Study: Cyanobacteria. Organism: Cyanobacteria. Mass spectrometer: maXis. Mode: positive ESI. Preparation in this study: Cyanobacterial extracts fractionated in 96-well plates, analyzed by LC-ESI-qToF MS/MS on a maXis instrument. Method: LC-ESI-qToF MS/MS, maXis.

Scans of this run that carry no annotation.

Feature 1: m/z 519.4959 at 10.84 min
| Mass | int |
| ----- | ----- |
| 517.460 | 100 |
| 441.283 | 39 |
| 455.314 | 27 |
| 453.167 | 26 |
| 270.313 | 23 |
| 516.406 | 23 |
| 517.225 | 23 |
| 237.121 | 20 |
| 245.004 | 19 |
| 207.137 | 18 |
| 517.368 | 18 |
| 315.184 | 17 |
| 430.263 | 17 |
| 482.060 | 17 |
| 475.367 | 17 |
| 349.195 | 17 |
| 512.002 | 17 |
| 153.035 | 16 |

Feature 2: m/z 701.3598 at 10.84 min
| Mass | int |
| ----- | ----- |
| 430.915 | 100 |
| 556.242 | 77 |
| 541.219 | 67 |
| 656.295 | 67 |
| 226.949 | 64 |
| 658.295 | 38 |
| 657.300 | 35 |
| 698.996 | 34 |
| 158.965 | 30 |
| 560.279 | 26 |
| 655.288 | 25 |
| 362.922 | 24 |
| 600.259 | 23 |
| 585.769 | 22 |
| 509.227 | 22 |
| 417.174 | 20 |
| 509.197 | 20 |
| 291.166 | 20 |

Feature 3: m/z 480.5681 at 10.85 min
| Mass | int |
| ----- | ----- |
| 441.297 | 100 |
| 442.300 | 46 |
| 478.395 | 46 |
| 443.451 | 45 |
| 478.292 | 44 |
| 109.105 | 40 |
| 213.115 | 37 |
| 413.330 | 36 |
| 477.217 | 36 |
| 185.893 | 35 |
| 95.083 | 35 |
| 477.300 | 35 |
| 125.134 | 34 |
| 299.105 | 32 |
| 363.281 | 31 |
| 399.054 | 31 |
| 93.067 | 30 |
| 270.321 | 30 |

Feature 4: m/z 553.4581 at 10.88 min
| Mass | int |
| ----- | ----- |
| 551.352 | 100 |
| 551.417 | 91 |
| 551.629 | 38 |
| 508.546 | 29 |
| 550.459 | 28 |
| 549.459 | 23 |
| 551.829 | 23 |
| 226.949 | 22 |
| 551.259 | 21 |
| 509.550 | 20 |
| 551.529 | 19 |
| 551.050 | 18 |
| 547.459 | 17 |
| 485.368 | 17 |
| 550.388 | 17 |
| 317.207 | 15 |
| 493.452 | 14 |
| 271.261 | 14 |

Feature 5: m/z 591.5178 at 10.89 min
| Mass | int |
| ----- | ----- |
| 589.398 | 100 |
| 503.481 | 77 |
| 525.294 | 70 |
| 333.200 | 69 |
| 589.440 | 67 |
| 91.051 | 54 |
| 141.045 | 53 |
| 248.091 | 53 |
| 298.335 | 53 |
| 588.544 | 53 |
| 303.156 | 50 |
| 320.863 | 50 |
| 491.220 | 50 |
| 282.320 | 49 |
| 570.156 | 48 |
| 383.321 | 47 |
| 232.974 | 46 |
| 261.143 | 46 |

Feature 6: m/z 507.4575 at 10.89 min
| Mass | int |
| ----- | ----- |
| 505.424 | 100 |
| 437.239 | 31 |
| 441.286 | 19 |
| 432.198 | 18 |
| 325.180 | 16 |
| 155.157 | 15 |
| 443.362 | 15 |
| 469.324 | 14 |
| 378.442 | 14 |
| 423.946 | 14 |
| 440.270 | 13 |
| 481.269 | 13 |
| 488.403 | 13 |
| 491.434 | 13 |
| 343.122 | 12 |
| 438.229 | 12 |
| 333.178 | 12 |
| 474.751 | 12 |

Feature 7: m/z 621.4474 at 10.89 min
| Mass | int |
| ----- | ----- |
| 553.436 | 100 |
| 555.434 | 39 |
| 554.443 | 33 |
| 619.433 | 14 |
| 619.397 | 14 |
| 556.433 | 12 |
| 619.506 | 7 |
| 618.448 | 7 |
| 336.230 | 6 |
| 587.934 | 6 |
| 580.343 | 5 |
| 268.270 | 5 |
| 550.464 | 5 |
| 130.066 | 5 |
| 557.424 | 5 |
| 539.366 | 5 |
| 439.769 | 5 |
| 512.597 | 5 |

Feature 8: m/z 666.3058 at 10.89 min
| Mass | int |
| ----- | ----- |
| 664.282 | 100 |
| 592.327 | 34 |
| 630.302 | 32 |
| 628.305 | 25 |
| 631.306 | 18 |
| 594.330 | 16 |
| 493.193 | 13 |
| 593.329 | 13 |
| 653.257 | 12 |
| 593.230 | 12 |
| 664.480 | 10 |
| 663.310 | 9 |
| 629.305 | 9 |
| 226.950 | 8 |
| 597.320 | 8 |
| 595.333 | 8 |
| 575.262 | 8 |
| 596.321 | 8 |

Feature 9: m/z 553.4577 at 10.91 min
| Mass | int |
| ----- | ----- |
| 551.418 | 100 |
| 551.354 | 72 |
| 508.544 | 40 |
| 551.623 | 31 |
| 509.549 | 20 |
| 550.624 | 19 |
| 550.473 | 18 |
| 551.831 | 14 |
| 551.259 | 14 |
| 517.452 | 13 |
| 423.345 | 10 |
| 507.201 | 10 |
| 449.347 | 10 |
| 551.046 | 9 |

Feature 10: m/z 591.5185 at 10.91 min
| Mass | int |
| ----- | ----- |
| 589.387 | 100 |
| 520.476 | 85 |
| 589.450 | 70 |
| 503.483 | 49 |
| 389.857 | 37 |
| 521.474 | 37 |
| 394.947 | 35 |
| 193.093 | 35 |
| 252.007 | 35 |
| 211.173 | 34 |
| 477.153 | 31 |
| 530.735 | 31 |
| 150.129 | 30 |
| 182.111 | 29 |
| 508.381 | 29 |
| 588.477 | 29 |
| 509.660 | 28 |
| 575.173 | 28 |

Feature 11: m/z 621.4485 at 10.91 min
| Mass | int |
| ----- | ----- |
| 553.436 | 100 |
| 555.434 | 59 |
| 554.439 | 44 |
| 556.433 | 18 |
| 619.433 | 15 |
| 619.510 | 15 |
| 506.312 | 10 |
| 619.394 | 10 |
| 494.162 | 9 |
| 621.451 | 9 |
| 217.032 | 8 |
| 338.336 | 8 |
| 319.219 | 7 |
| 180.121 | 7 |
| 135.113 | 7 |
| 438.132 | 7 |
| 509.997 | 7 |
| 149.102 | 6 |

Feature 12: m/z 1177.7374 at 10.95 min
| Mass | int |
| ----- | ----- |
| 693.246 | 100 |
| 694.246 | 75 |
| 507.440 | 38 |
| 695.246 | 37 |
| 696.247 | 23 |
| 508.444 | 12 |
| 226.951 | 9 |
| 661.206 | 6 |
| 697.249 | 5 |
| 430.902 | 4 |
| 170.969 | 4 |
| 657.266 | 4 |
| 694.493 | 4 |
| 218.919 | 4 |
| 498.913 | 4 |
| 694.396 | 4 |
| 695.363 | 4 |
| 507.291 | 3 |

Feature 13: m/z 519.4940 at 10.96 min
| Mass | int |
| ----- | ----- |
| 517.457 | 100 |
| 517.377 | 15 |
| 463.247 | 10 |
| 319.261 | 10 |
| 485.299 | 9 |
| 423.229 | 9 |
| 245.116 | 9 |
| 385.132 | 9 |
| 516.258 | 9 |
| 429.356 | 9 |
| 446.250 | 9 |
| 498.942 | 8 |
| 493.245 | 8 |
| 349.202 | 8 |
| 405.353 | 7 |
| 476.466 | 7 |
| 263.125 | 7 |
| 330.843 | 7 |

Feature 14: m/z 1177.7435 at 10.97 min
| Mass | int |
| ----- | ----- |
| 693.242 | 100 |
| 694.248 | 38 |
| 695.240 | 33 |
| 507.434 | 23 |
| 294.947 | 8 |
| 430.911 | 8 |
| 697.247 | 8 |
| 508.437 | 7 |
| 281.074 | 7 |
| 696.248 | 6 |
| 1010.887 | 6 |
| 421.123 | 6 |
| 495.865 | 5 |
| 694.767 | 5 |
| 373.076 | 5 |
| 458.087 | 5 |
| 363.934 | 5 |
| 369.192 | 5 |

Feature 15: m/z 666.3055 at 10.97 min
| Mass | int |
| ----- | ----- |
| 593.231 | 100 |
| 653.252 | 80 |
| 621.227 | 74 |
| 362.932 | 36 |
| 210.083 | 29 |
| 549.210 | 28 |
| 226.950 | 25 |
| 565.242 | 22 |
| 519.191 | 21 |
| 158.967 | 17 |
| 534.183 | 17 |
| 664.288 | 16 |
| 664.486 | 16 |
| 628.292 | 16 |
| 664.361 | 16 |
| 622.312 | 15 |
| 621.294 | 15 |
| 438.133 | 14 |

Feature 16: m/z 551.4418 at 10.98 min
| Mass | int |
| ----- | ----- |
| 549.478 | 100 |
| 508.538 | 54 |
| 531.442 | 48 |
| 488.659 | 46 |
| 259.242 | 45 |
| 549.349 | 45 |
| 265.956 | 44 |
| 199.087 | 43 |
| 515.438 | 42 |
| 527.964 | 40 |
| 221.192 | 39 |
| 342.669 | 39 |
| 531.665 | 38 |
| 485.293 | 38 |
| 279.904 | 37 |
| 141.022 | 36 |
| 508.595 | 36 |
| 287.193 | 35 |

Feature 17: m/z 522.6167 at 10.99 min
| Mass | int |
| ----- | ----- |
| 520.441 | 100 |
| 184.884 | 86 |
| 519.454 | 86 |
| 455.312 | 54 |
| 476.179 | 45 |
| 520.402 | 45 |
| 487.933 | 42 |
| 519.572 | 42 |
| 168.069 | 38 |
| 328.231 | 35 |
| 153.085 | 35 |
| 331.332 | 35 |
| 337.198 | 35 |
| 252.880 | 34 |
| 282.317 | 34 |
| 385.241 | 34 |
| 456.837 | 34 |
| 340.675 | 33 |

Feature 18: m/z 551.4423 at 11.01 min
| Mass | int |
| ----- | ----- |
| 549.448 | 100 |
| 515.447 | 66 |
| 508.542 | 55 |
| 516.437 | 50 |
| 533.496 | 31 |
| 548.328 | 31 |
| 509.457 | 28 |
| 243.175 | 25 |
| 545.750 | 24 |
| 549.371 | 24 |
| 130.159 | 23 |
| 271.163 | 23 |
| 270.275 | 22 |
| 301.209 | 22 |
| 515.576 | 22 |
| 517.869 | 22 |
| 279.973 | 22 |
| 440.417 | 21 |

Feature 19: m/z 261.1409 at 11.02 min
| Mass | int |
| ----- | ----- |
| 259.079 | 100 |
| 259.156 | 85 |
| 219.113 | 68 |
| 242.134 | 68 |
| 248.132 | 63 |

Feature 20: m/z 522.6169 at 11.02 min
| Mass | int |
| ----- | ----- |
| 519.448 | 100 |
| 520.443 | 94 |
| 388.852 | 32 |
| 184.887 | 22 |
| 270.308 | 22 |
| 233.126 | 18 |
| 320.857 | 17 |
| 424.466 | 17 |
| 519.238 | 17 |
| 520.273 | 16 |
| 518.399 | 16 |
| 134.893 | 15 |
| 335.012 | 15 |
| 519.828 | 15 |
| 521.086 | 14 |
| 385.804 | 14 |
| 461.403 | 14 |
| 252.873 | 13 |

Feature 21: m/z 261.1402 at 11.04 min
| Mass | int |
| ----- | ----- |
| 259.107 | 100 |
| 202.866 | 50 |
| 201.129 | 49 |
| 126.895 | 48 |
| 205.114 | 48 |
| 259.076 | 41 |
| 142.119 | 40 |
| 246.224 | 39 |

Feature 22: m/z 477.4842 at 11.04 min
| Mass | int |
| ----- | ----- |
| 441.449 | 100 |
| 459.445 | 78 |
| 226.955 | 41 |
| 459.264 | 40 |
| 442.458 | 39 |
| 441.383 | 38 |
| 461.419 | 37 |
| 475.791 | 37 |
| 427.437 | 35 |
| 474.821 | 35 |
| 439.299 | 34 |
| 135.060 | 31 |
| 169.090 | 31 |
| 162.948 | 30 |
| 335.337 | 30 |
| 433.338 | 30 |
| 371.380 | 29 |
| 256.300 | 29 |

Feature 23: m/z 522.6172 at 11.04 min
| Mass | int |
| ----- | ----- |
| 519.462 | 100 |
| 520.450 | 72 |
| 520.457 | 39 |
| 519.550 | 27 |
| 184.892 | 25 |
| 388.853 | 24 |
| 518.470 | 22 |
| 429.451 | 19 |
| 432.960 | 19 |
| 478.401 | 18 |
| 482.161 | 18 |
| 331.735 | 17 |
| 488.844 | 17 |
| 185.888 | 17 |
| 164.045 | 16 |
| 473.815 | 16 |
| 252.869 | 15 |
| 518.572 | 15 |

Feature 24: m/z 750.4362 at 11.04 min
| Mass | int |
| ----- | ----- |
| 709.379 | 100 |
| 711.377 | 59 |
| 710.384 | 48 |
| 712.380 | 21 |
| 226.953 | 9 |
| 154.084 | 8 |
| 747.856 | 7 |
| 709.466 | 7 |
| 654.324 | 6 |
| 746.845 | 6 |
| 748.578 | 6 |
| 747.545 | 5 |
| 695.340 | 5 |
| 653.312 | 5 |
| 748.827 | 5 |
| 143.145 | 4 |
| 256.963 | 4 |
| 618.728 | 4 |

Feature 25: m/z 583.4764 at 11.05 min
| Mass | int |
| ----- | ----- |
| 517.461 | 100 |
| 518.461 | 28 |
| 581.365 | 22 |
| 581.428 | 16 |
| 581.460 | 12 |
| 121.097 | 11 |
| 254.281 | 11 |
| 272.081 | 11 |
| 551.344 | 11 |
| 259.233 | 10 |
| 467.391 | 10 |
| 106.948 | 10 |
| 136.112 | 10 |
| 214.157 | 10 |
| 406.950 | 10 |
| 171.037 | 10 |
| 579.769 | 9 |
| 301.126 | 9 |

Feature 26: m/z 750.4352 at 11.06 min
| Mass | int |
| ----- | ----- |
| 709.382 | 100 |
| 711.381 | 48 |
| 710.385 | 48 |
| 712.383 | 17 |
| 694.360 | 4 |
| 494.562 | 4 |
| 713.386 | 4 |
| 748.321 | 4 |
| 747.522 | 4 |
| 748.845 | 3 |
| 746.841 | 3 |
| 226.951 | 3 |
| 684.215 | 2 |
| 693.347 | 2 |
| 495.577 | 2 |
| 746.442 | 2 |
| 362.921 | 2 |
| 747.584 | 2 |

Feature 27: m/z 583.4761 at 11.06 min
| Mass | int |
| ----- | ----- |
| 517.454 | 100 |
| 518.461 | 43 |
| 581.627 | 38 |
| 551.361 | 28 |
| 581.335 | 22 |
| 303.109 | 22 |
| 447.899 | 22 |
| 397.296 | 22 |
| 527.430 | 22 |
| 229.196 | 20 |
| 425.322 | 19 |
| 158.075 | 19 |
| 162.099 | 19 |
| 378.897 | 19 |
| 393.272 | 19 |
| 195.134 | 18 |
| 312.171 | 18 |
| 254.214 | 18 |

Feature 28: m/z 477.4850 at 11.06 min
| Mass | int |
| ----- | ----- |
| 475.328 | 100 |
| 123.123 | 94 |
| 281.248 | 91 |
| 437.341 | 85 |
| 317.307 | 79 |
| 110.104 | 76 |
| 441.456 | 73 |
| 475.876 | 69 |
| 422.158 | 67 |
| 475.455 | 67 |
| 442.458 | 66 |
| 451.454 | 66 |
| 240.267 | 64 |
| 343.132 | 64 |
| 474.318 | 64 |
| 185.883 | 63 |
| 460.278 | 63 |
| 439.374 | 60 |

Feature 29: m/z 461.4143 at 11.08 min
| Mass | int |
| ----- | ----- |
| 226.948 | 100 |
| 158.962 | 59 |
| 459.378 | 44 |
| 219.134 | 33 |
| 459.326 | 21 |
| 419.338 | 20 |
| 459.446 | 20 |
| 458.366 | 18 |
| 236.062 | 17 |
| 440.145 | 17 |
| 386.015 | 17 |
| 349.351 | 16 |
| 256.889 | 16 |
| 424.183 | 15 |
| 441.353 | 15 |
| 275.281 | 15 |
| 295.177 | 15 |
| 137.098 | 14 |

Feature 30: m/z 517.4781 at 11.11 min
| Mass | int |
| ----- | ----- |
| 515.439 | 100 |
| 515.343 | 32 |
| 514.532 | 13 |
| 514.466 | 12 |
| 216.921 | 11 |
| 334.110 | 11 |
| 133.085 | 10 |
| 259.089 | 10 |
| 194.121 | 10 |
| 317.046 | 10 |
| 242.938 | 9 |
| 320.867 | 9 |
| 456.203 | 9 |
| 485.286 | 9 |
| 397.244 | 9 |
| 473.378 | 9 |
| 367.365 | 8 |
| 268.091 | 8 |

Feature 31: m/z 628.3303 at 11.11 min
| Mass | int |
| ----- | ----- |
| 592.330 | 100 |
| 594.327 | 97 |
| 158.961 | 47 |
| 564.497 | 41 |
| 533.200 | 38 |
| 122.094 | 33 |
| 593.329 | 33 |
| 283.309 | 30 |
| 595.337 | 30 |
| 542.204 | 30 |
| 563.855 | 30 |
| 625.398 | 29 |
| 133.098 | 28 |
| 226.955 | 27 |
| 510.410 | 27 |
| 173.081 | 27 |
| 302.215 | 27 |
| 365.196 | 25 |

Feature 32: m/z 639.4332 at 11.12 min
| Mass | int |
| ----- | ----- |
| 637.265 | 100 |
| 505.391 | 81 |
| 637.303 | 81 |
| 371.169 | 79 |
| 569.322 | 71 |
| 501.399 | 65 |
| 210.072 | 64 |
| 477.348 | 63 |
| 231.113 | 62 |
| 471.384 | 61 |
| 200.952 | 57 |
| 165.128 | 56 |
| 130.160 | 55 |
| 494.688 | 55 |
| 111.114 | 54 |
| 228.955 | 54 |
| 363.931 | 54 |
| 635.888 | 54 |

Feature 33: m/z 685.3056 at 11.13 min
| Mass | int |
| ----- | ----- |
| 593.229 | 100 |
| 621.227 | 76 |
| 594.233 | 58 |
| 683.434 | 53 |
| 595.233 | 38 |
| 667.270 | 34 |
| 668.277 | 30 |
| 596.234 | 28 |
| 226.950 | 23 |
| 623.227 | 23 |
| 682.290 | 21 |
| 669.256 | 21 |
| 583.250 | 20 |
| 622.224 | 19 |
| 520.166 | 16 |
| 537.208 | 16 |
| 503.241 | 15 |
| 612.259 | 14 |

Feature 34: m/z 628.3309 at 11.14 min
| Mass | int |
| ----- | ----- |
| 592.328 | 100 |
| 626.626 | 32 |
| 353.123 | 24 |
| 594.330 | 23 |
| 593.322 | 23 |
| 155.046 | 22 |
| 624.666 | 21 |
| 559.449 | 21 |
| 271.058 | 20 |
| 626.531 | 20 |
| 510.955 | 20 |
| 301.222 | 19 |
| 433.176 | 19 |
| 482.288 | 19 |
| 200.097 | 18 |
| 207.103 | 18 |
| 465.203 | 18 |
| 133.103 | 17 |

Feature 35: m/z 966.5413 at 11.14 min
| Mass | int |
| ----- | ----- |
| 950.489 | 100 |
| 930.478 | 64 |
| 948.494 | 63 |
| 898.443 | 55 |
| 931.480 | 50 |
| 932.487 | 48 |
| 900.456 | 40 |
| 681.404 | 38 |
| 949.496 | 37 |
| 606.245 | 36 |
| 352.260 | 35 |
| 899.453 | 35 |
| 226.953 | 31 |
| 607.245 | 31 |
| 413.188 | 27 |
| 951.486 | 26 |
| 934.478 | 26 |
| 862.482 | 26 |

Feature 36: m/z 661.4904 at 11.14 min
| Mass | int |
| ----- | ----- |
| 349.195 | 100 |
| 659.274 | 77 |
| 456.843 | 66 |
| 405.227 | 65 |
| 658.868 | 60 |
| 658.380 | 58 |
| 434.104 | 57 |
| 308.161 | 54 |
| 521.518 | 50 |
| 287.230 | 48 |
| 563.439 | 47 |
| 659.462 | 47 |
| 208.041 | 46 |
| 313.276 | 46 |
| 225.248 | 45 |
| 466.471 | 45 |
| 491.140 | 45 |
| 614.264 | 45 |

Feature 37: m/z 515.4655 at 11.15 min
| Mass | int |
| ----- | ----- |
| 513.413 | 100 |
| 226.951 | 76 |
| 512.314 | 44 |
| 441.299 | 41 |
| 275.265 | 40 |
| 349.229 | 40 |
| 513.207 | 40 |
| 208.072 | 40 |
| 380.976 | 40 |
| 477.301 | 40 |
| 350.305 | 38 |
| 313.131 | 37 |
| 319.788 | 36 |
| 224.114 | 35 |
| 290.878 | 35 |
| 158.962 | 35 |
| 512.389 | 35 |
| 242.937 | 33 |

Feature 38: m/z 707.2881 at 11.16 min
| Mass | int |
| ----- | ----- |
| 660.312 | 100 |
| 633.227 | 92 |
| 705.476 | 91 |
| 598.252 | 66 |
| 632.297 | 62 |
| 650.297 | 61 |
| 625.233 | 60 |
| 643.206 | 57 |
| 635.227 | 56 |
| 549.241 | 55 |
| 548.260 | 53 |
| 562.239 | 50 |
| 599.252 | 48 |
| 617.221 | 47 |
| 309.192 | 47 |
| 494.566 | 45 |
| 525.214 | 45 |
| 634.228 | 45 |

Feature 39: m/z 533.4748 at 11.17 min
| Mass | int |
| ----- | ----- |
| 531.525 | 100 |
| 530.523 | 93 |
| 226.949 | 82 |
| 530.421 | 57 |
| 531.429 | 50 |
| 531.354 | 42 |
| 513.445 | 37 |
| 495.417 | 35 |
| 464.417 | 32 |
| 191.184 | 31 |
| 264.934 | 31 |
| 113.040 | 25 |
| 321.166 | 25 |
| 472.797 | 24 |
| 413.366 | 23 |
| 262.060 | 23 |
| 513.382 | 23 |
| 389.306 | 22 |

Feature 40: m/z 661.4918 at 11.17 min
| Mass | int |
| ----- | ----- |
| 659.275 | 100 |
| 658.305 | 78 |
| 659.387 | 76 |
| 350.195 | 71 |
| 158.966 | 69 |
| 320.864 | 58 |
| 252.873 | 54 |
| 627.304 | 54 |
| 659.320 | 51 |
| 349.196 | 49 |
| 659.473 | 49 |
| 405.216 | 45 |
| 97.100 | 44 |
| 226.949 | 43 |
| 618.292 | 43 |
| 203.098 | 41 |
| 129.987 | 40 |
| 185.123 | 40 |

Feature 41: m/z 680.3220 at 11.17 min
| Mass | int |
| ----- | ----- |
| 593.231 | 100 |
| 621.226 | 55 |
| 667.266 | 39 |
| 678.298 | 36 |
| 642.313 | 30 |
| 493.171 | 24 |
| 639.236 | 23 |
| 538.206 | 19 |
| 583.242 | 19 |
| 643.325 | 18 |
| 533.182 | 17 |
| 644.312 | 16 |
| 570.365 | 16 |
| 226.955 | 16 |
| 507.189 | 16 |
| 510.178 | 15 |
| 519.192 | 14 |
| 614.337 | 14 |

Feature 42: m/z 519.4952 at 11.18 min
| Mass | int |
| ----- | ----- |
| 517.589 | 100 |
| 349.289 | 24 |
| 517.498 | 13 |
| 517.529 | 11 |
| 517.516 | 10 |
| 517.464 | 10 |
| 441.420 | 8 |
| 479.450 | 7 |

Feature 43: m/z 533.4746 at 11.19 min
| Mass | int |
| ----- | ----- |
| 530.656 | 100 |
| 531.664 | 96 |
| 531.572 | 52 |
| 227.009 | 51 |
| 463.521 | 51 |
| 318.879 | 48 |
| 495.557 | 44 |
| 531.520 | 42 |
| 531.475 | 41 |
| 303.317 | 39 |
| 464.537 | 36 |
| 496.559 | 31 |
| 530.464 | 28 |
| 383.403 | 27 |
| 531.383 | 27 |
| 519.356 | 26 |
| 280.938 | 25 |
| 296.252 | 25 |

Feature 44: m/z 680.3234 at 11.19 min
| Mass | int |
| ----- | ----- |
| 678.472 | 100 |
| 677.620 | 72 |
| 634.474 | 69 |
| 621.373 | 67 |
| 227.004 | 65 |
| 593.375 | 64 |
| 677.666 | 58 |
| 646.522 | 57 |
| 667.434 | 56 |
| 606.495 | 55 |
| 547.393 | 54 |
| 575.408 | 52 |
| 634.609 | 52 |
| 537.335 | 50 |
| 678.651 | 48 |
| 632.468 | 48 |
| 645.483 | 46 |
| 572.524 | 44 |

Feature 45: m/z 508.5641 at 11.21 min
| Mass | int |
| ----- | ----- |
| 508.568 | 100 |
| 457.560 | 15 |
| 184.938 | 14 |
| 437.341 | 13 |
| 410.812 | 13 |
| 475.431 | 13 |
| 505.566 | 13 |
| 171.106 | 12 |
| 237.175 | 12 |
| 466.558 | 12 |
| 498.864 | 12 |
| 227.014 | 12 |
| 253.222 | 12 |
| 309.326 | 11 |
| 231.090 | 11 |
| 259.183 | 11 |
| 306.968 | 11 |
| 245.178 | 11 |

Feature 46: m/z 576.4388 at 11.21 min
| Mass | int |
| ----- | ----- |
| 520.485 | 100 |
| 363.264 | 69 |
| 475.416 | 69 |
| 307.186 | 68 |
| 521.493 | 40 |
| 251.112 | 37 |
| 354.382 | 28 |
| 476.419 | 22 |
| 364.268 | 20 |
| 573.588 | 19 |
| 317.290 | 19 |
| 318.290 | 18 |
| 461.546 | 17 |
| 365.269 | 16 |
| 522.496 | 15 |
| 574.603 | 15 |
| 574.464 | 13 |
| 573.987 | 13 |

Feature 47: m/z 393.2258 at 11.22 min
| Mass | int |
| ----- | ----- |
| 322.337 | 100 |
| 227.005 | 95 |
| 109.052 | 88 |
| 149.060 | 88 |
| 355.074 | 85 |
| 134.128 | 81 |
| 325.234 | 71 |
| 390.286 | 68 |
| 129.062 | 62 |
| 311.325 | 62 |
| 315.239 | 60 |
| 391.195 | 58 |
| 254.948 | 57 |
| 350.893 | 57 |
| 391.376 | 57 |
| 165.093 | 54 |
| 345.266 | 54 |

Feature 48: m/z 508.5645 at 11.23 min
| Mass | int |
| ----- | ----- |
| 284.292 | 100 |
| 256.261 | 95 |
| 505.308 | 88 |
| 437.244 | 84 |
| 445.396 | 78 |
| 506.419 | 70 |
| 506.307 | 65 |
| 438.244 | 58 |
| 469.329 | 54 |
| 157.120 | 50 |
| 297.295 | 50 |
| 143.081 | 49 |
| 473.438 | 47 |
| 311.124 | 45 |
| 481.785 | 45 |
| 506.972 | 44 |
| 390.474 | 43 |
| 425.413 | 43 |

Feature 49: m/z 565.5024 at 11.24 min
| Mass | int |
| ----- | ----- |
| 563.501 | 100 |
| 362.925 | 45 |
| 158.961 | 28 |
| 563.317 | 28 |
| 226.948 | 25 |
| 430.916 | 19 |
| 562.487 | 18 |
| 563.387 | 17 |
| 561.621 | 13 |
| 112.958 | 11 |
| 228.067 | 10 |
| 382.796 | 10 |
| 291.908 | 10 |
| 469.230 | 10 |
| 534.248 | 10 |
| 563.356 | 10 |
| 482.524 | 10 |
| 478.540 | 9 |

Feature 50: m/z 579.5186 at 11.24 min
| Mass | int |
| ----- | ----- |
| 577.479 | 100 |
| 461.430 | 58 |
| 282.318 | 33 |
| 355.303 | 33 |
| 574.285 | 30 |
| 538.418 | 30 |
| 534.363 | 29 |
| 576.393 | 29 |
| 185.157 | 27 |
| 576.456 | 27 |
| 228.155 | 26 |
| 244.170 | 26 |
| 364.162 | 26 |
| 224.236 | 26 |
| 242.918 | 26 |
| 116.067 | 25 |
| 227.128 | 25 |
| 521.360 | 25 |

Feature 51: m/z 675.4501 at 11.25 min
| Mass | int |
| ----- | ----- |
| 673.299 | 100 |
| 642.325 | 80 |
| 333.202 | 67 |
| 628.291 | 67 |
| 672.393 | 67 |
| 634.325 | 63 |
| 132.986 | 62 |
| 629.270 | 60 |
| 494.558 | 54 |
| 644.323 | 46 |
| 673.562 | 46 |
| 469.921 | 45 |
| 191.176 | 44 |
| 146.089 | 43 |
| 641.929 | 42 |
| 174.088 | 41 |
| 536.984 | 40 |
| 603.459 | 40 |

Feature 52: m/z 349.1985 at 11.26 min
| Mass | int |
| ----- | ----- |
| 347.169 | 100 |
| 347.130 | 71 |
| 265.104 | 70 |
| 208.788 | 61 |
| 280.147 | 58 |
| 161.137 | 49 |
| 250.149 | 45 |

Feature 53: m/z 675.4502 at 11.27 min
| Mass | int |
| ----- | ----- |
| 642.324 | 100 |
| 606.344 | 83 |
| 644.315 | 68 |
| 643.325 | 64 |
| 129.985 | 44 |
| 673.283 | 37 |
| 157.040 | 32 |
| 608.341 | 32 |
| 95.083 | 30 |
| 636.320 | 29 |
| 200.951 | 28 |
| 158.981 | 27 |
| 62.032 | 25 |
| 196.050 | 25 |
| 570.378 | 25 |
| 195.053 | 24 |
| 333.203 | 24 |
| 473.382 | 24 |

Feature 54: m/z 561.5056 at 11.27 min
| Mass | int |
| ----- | ----- |
| 559.465 | 100 |
| 559.391 | 64 |
| 465.386 | 44 |
| 558.498 | 43 |
| 483.366 | 39 |
| 330.851 | 34 |
| 514.302 | 34 |
| 518.586 | 34 |
| 502.407 | 33 |
| 532.377 | 32 |
| 450.283 | 32 |
| 518.418 | 32 |
| 184.887 | 31 |
| 545.434 | 31 |
| 535.242 | 30 |
| 207.100 | 30 |
| 401.252 | 30 |
| 146.113 | 29 |

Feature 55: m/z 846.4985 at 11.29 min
| Mass | int |
| ----- | ----- |
| 810.493 | 100 |
| 651.259 | 78 |
| 783.494 | 65 |
| 811.495 | 63 |
| 707.258 | 61 |
| 843.541 | 57 |
| 844.526 | 52 |
| 708.245 | 49 |
| 315.153 | 46 |
| 677.170 | 46 |
| 321.146 | 43 |
| 843.505 | 43 |
| 653.261 | 42 |
| 403.049 | 42 |
| 239.053 | 40 |
| 428.437 | 40 |
| 694.715 | 40 |
| 790.402 | 39 |

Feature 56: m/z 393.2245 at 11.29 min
| Mass | int |
| ----- | ----- |
| 158.969 | 100 |
| 256.963 | 81 |
| 284.236 | 63 |
| 311.267 | 51 |
| 391.199 | 51 |
| 236.130 | 47 |
| 195.123 | 46 |
| 202.988 | 46 |
| 323.263 | 45 |
| 185.105 | 44 |
| 322.257 | 44 |
| 255.198 | 42 |
| 355.261 | 39 |
| 391.233 | 39 |

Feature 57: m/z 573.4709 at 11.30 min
| Mass | int |
| ----- | ----- |
| 571.460 | 100 |
| 571.323 | 92 |
| 317.205 | 77 |
| 319.224 | 72 |
| 489.432 | 53 |
| 318.213 | 49 |
| 299.188 | 41 |
| 315.194 | 41 |
| 439.344 | 41 |
| 570.316 | 41 |
| 571.493 | 37 |
| 231.080 | 35 |
| 570.428 | 35 |
| 166.096 | 34 |
| 532.575 | 34 |
| 255.154 | 31 |
| 371.173 | 31 |
| 530.515 | 31 |

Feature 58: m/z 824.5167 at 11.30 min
| Mass | int |
| ----- | ----- |
| 806.470 | 100 |
| 807.474 | 40 |
| 808.468 | 37 |
| 591.350 | 23 |
| 422.302 | 16 |
| 262.214 | 16 |
| 476.305 | 15 |
| 459.281 | 15 |
| 458.274 | 14 |
| 378.315 | 13 |
| 432.298 | 12 |
| 809.472 | 12 |
| 396.318 | 12 |
| 288.250 | 11 |
| 468.217 | 11 |
| 738.476 | 11 |
| 821.563 | 11 |
| 490.227 | 11 |

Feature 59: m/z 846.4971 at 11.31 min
| Mass | int |
| ----- | ----- |
| 810.483 | 100 |
| 651.268 | 77 |
| 600.362 | 52 |
| 416.387 | 50 |
| 495.180 | 46 |
| 718.357 | 46 |
| 384.156 | 42 |
| 339.149 | 38 |
| 626.364 | 38 |
| 451.860 | 36 |
| 844.528 | 36 |
| 844.356 | 35 |
| 730.253 | 34 |
| 527.325 | 33 |
| 844.073 | 33 |
| 226.959 | 33 |
| 575.450 | 32 |
| 774.490 | 31 |

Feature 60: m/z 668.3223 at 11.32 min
| Mass | int |
| ----- | ----- |
| 666.301 | 100 |
| 596.342 | 43 |
| 594.344 | 37 |
| 226.950 | 25 |
| 558.367 | 25 |
| 595.338 | 21 |
| 630.316 | 19 |
| 560.372 | 19 |
| 597.345 | 18 |
| 362.926 | 15 |
| 284.267 | 14 |
| 559.375 | 14 |
| 599.323 | 13 |
| 631.325 | 13 |
| 665.448 | 13 |
| 598.348 | 12 |
| 632.311 | 12 |
| 273.104 | 11 |
